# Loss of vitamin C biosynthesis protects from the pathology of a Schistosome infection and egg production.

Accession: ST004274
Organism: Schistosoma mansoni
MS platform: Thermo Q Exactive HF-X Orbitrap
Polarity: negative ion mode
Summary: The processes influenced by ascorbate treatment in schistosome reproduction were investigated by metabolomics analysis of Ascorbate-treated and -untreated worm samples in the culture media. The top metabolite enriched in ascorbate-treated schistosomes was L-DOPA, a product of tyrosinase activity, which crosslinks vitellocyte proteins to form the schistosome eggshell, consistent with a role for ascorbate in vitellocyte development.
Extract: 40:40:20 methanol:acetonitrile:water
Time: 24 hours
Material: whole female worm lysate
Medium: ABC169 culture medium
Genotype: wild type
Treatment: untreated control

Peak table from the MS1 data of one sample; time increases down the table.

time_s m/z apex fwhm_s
694 463.986 1.1e5 14
694 204.939 1.1e5 24
695 134.895 1.3e6 7
695 301.483 7.9e5 14
695 78.959 6.6e5 15
695 117.019 5.2e5 107
695 174.992 2.6e5 15
695 323.146 2.2e5 16
696 114.056 1.8e6 25
696 100.986 1.7e5 95
696 142.996 1.5e5 84
697 164.981 3.4e5 8
697 109.041 1.7e5 68
697 190.972 1.0e5 8
698 101.061 1.9e6 32
698 255.159 1.2e5 7
699 237.091 1.3e6 5
699 280.983 3.6e5 8
699 79.957 2.5e5 7
699 223.029 1.6e5 10
699 121.039 1.1e5 21
701 165.058 4.5e5 18
701 194.957 1.8e5 7
701 121.054 1.4e5 15
701 170.943 1.2e5 9
701 132.900 1.0e5 29
702 134.895 2.3e6 12
702 147.030 1.9e5 16
702 118.927 1.7e5 36
703 114.056 1.7e6 14
703 196.903 3.8e5 25
703 165.015 2.7e5 8
703 216.854 2.2e5 25
703 176.895 1.0e5 18
704 136.892 7.2e5 32
704 264.945 4.5e5 28
704 164.979 4.2e5 13
704 170.833 2.3e5 22
705 194.855 1.7e5 20
705 119.011 1.5e5 20
706 491.163 1.5e5 10
706 255.226 1.4e5 23
708 156.991 1.7e6 14
708 194.901 1.3e5 12
709 272.883 3.2e6 29
709 166.023 2.8e6 7
709 195.906 2.7e6 29
709 273.883 6.6e5 29
709 579.027 2.7e5 12
709 135.895 2.5e5 29
709 94.993 2.5e5 23
709 274.880 2.0e5 25
709 270.889 1.9e5 21
709 194.956 1.7e5 16
709 137.892 1.0e5 25
710 101.024 1.2e6 21
710 117.929 7.5e5 29
710 194.909 3.2e5 8
710 350.861 2.5e5 25
710 255.230 2.4e5 7
710 165.016 1.6e5 12
710 172.830 1.4e5 21
710 194.912 1.3e5 9
710 289.010 1.2e5 12
711 101.061 1.9e6 31
711 246.981 1.3e5 70
712 121.039 1.0e5 12
713 156.991 1.6e6 9
713 165.058 5.0e5 17
713 165.022 2.9e5 23
713 168.836 2.0e5 22
713 76.970 1.3e5 5
714 119.059 1.8e5 44
714 255.309 1.7e5 62
714 139.007 9.9e4 59
716 88.040 2.6e6 16
716 283.353 1.0e5 70
717 262.955 1.6e5 16
718 179.014 2.5e6 40
718 164.981 3.9e5 12
718 165.023 3.1e5 48
718 329.925 9.7e4 12
719 114.056 1.7e6 7
719 184.984 2.0e5 92
720 256.236 3.2e6 159
721 388.945 2.4e5 16
723 168.989 1.5e6 143
723 237.125 1.0e5 26
724 227.101 7.1e5 28
724 140.035 1.1e5 77
725 165.067 1.1e5 9
726 94.981 2.1e6 6
726 119.011 1.5e5 24
727 309.171 1.4e5 30
727 121.005 1.1e5 6
727 255.240 1.0e5 9
728 313.186 8.9e5 17
728 203.057 3.0e5 25
728 225.412 1.4e5 36
728 319.063 1.3e5 10
728 457.020 1.2e5 18
728 205.054 1.0e5 24
728 121.039 1.0e5 5
729 115.921 5.2e5 11
729 194.956 3.0e5 11
729 245.024 1.9e5 13
729 132.923 1.6e5 17
729 98.967 1.4e5 32
729 243.075 1.3e5 21
731 166.023 2.8e6 8
731 135.895 6.2e5 18
731 164.979 3.8e5 14
731 165.022 3.1e5 8
731 194.855 2.8e5 14
731 165.015 2.3e5 11
731 137.892 2.3e5 15
731 253.988 1.9e5 11
731 158.939 1.3e5 21
731 279.233 1.1e5 15
731 293.176 9.8e4 89
732 117.929 1.6e6 23
732 119.037 1.7e5 5
732 316.890 1.5e5 15
732 185.091 1.2e5 18
732 172.106 1.0e5 16
732 146.095 9.9e4 22
733 216.854 1.6e5 18
733 255.225 1.6e5 29
734 136.892 1.8e6 18
734 165.015 3.3e5 8
734 132.900 2.4e5 18
734 274.880 2.0e5 29
735 192.911 1.3e6 24
735 176.895 2.1e5 25
735 116.905 1.6e5 23
736 166.023 2.7e6 7
736 156.991 1.6e6 23
736 273.883 6.8e5 26
736 114.934 6.7e5 18
736 350.861 2.6e5 25
736 270.889 2.1e5 19
737 181.009 2.5e5 211
737 145.131 1.4e5 25
739 165.059 4.0e5 32
739 94.994 2.0e5 9
739 76.970 1.7e5 37
740 99.926 2.5e5 25
741 165.022 3.4e5 11
741 264.945 3.4e5 19
741 88.042 1.6e5 11
741 145.102 1.2e5 9
741 196.065 1.0e5 28
742 155.004 3.2e5 64
742 111.009 2.1e5 9
742 165.015 2.1e5 13
742 121.005 9.7e4 14
743 101.061 1.9e6 13
744 88.040 2.1e6 11
745 119.037 1.2e5 7
748 119.059 1.7e5 19
748 126.056 1.1e5 40
749 156.991 1.6e6 15
749 112.937 2.7e5 10
750 178.060 1.5e5 23
750 255.156 1.4e5 18
751 88.040 2.1e6 8
751 101.061 1.8e6 17
751 114.056 1.5e6 14
751 341.192 2.3e5 15
751 256.111 1.2e5 13
752 232.979 2.8e5 134
752 271.081 1.8e5 28
752 225.414 1.3e5 30
753 369.198 4.9e5 16
753 165.023 2.4e5 30
753 156.078 2.4e5 19
753 224.166 2.2e5 84
753 194.910 2.0e5 11
753 277.090 1.1e5 16
753 121.039 1.1e5 31
755 221.025 2.5e6 72
755 131.082 2.4e6 21
755 231.063 2.9e5 23
755 76.970 1.6e5 68
755 170.997 1.4e5 48
755 121.054 1.1e5 36
755 283.257 9.9e4 11
756 164.979 4.0e5 13
756 174.101 1.5e5 22
757 235.954 1.5e5 28
757 233.060 1.1e5 18
757 173.100 1.0e5 14
758 137.003 1.2e6 23
758 165.015 3.4e5 23
758 132.086 1.3e5 18
759 166.023 3.3e6 15
759 134.895 1.4e6 16
759 173.063 1.2e5 13
759 293.063 1.1e5 30
759 173.147 1.0e5 9
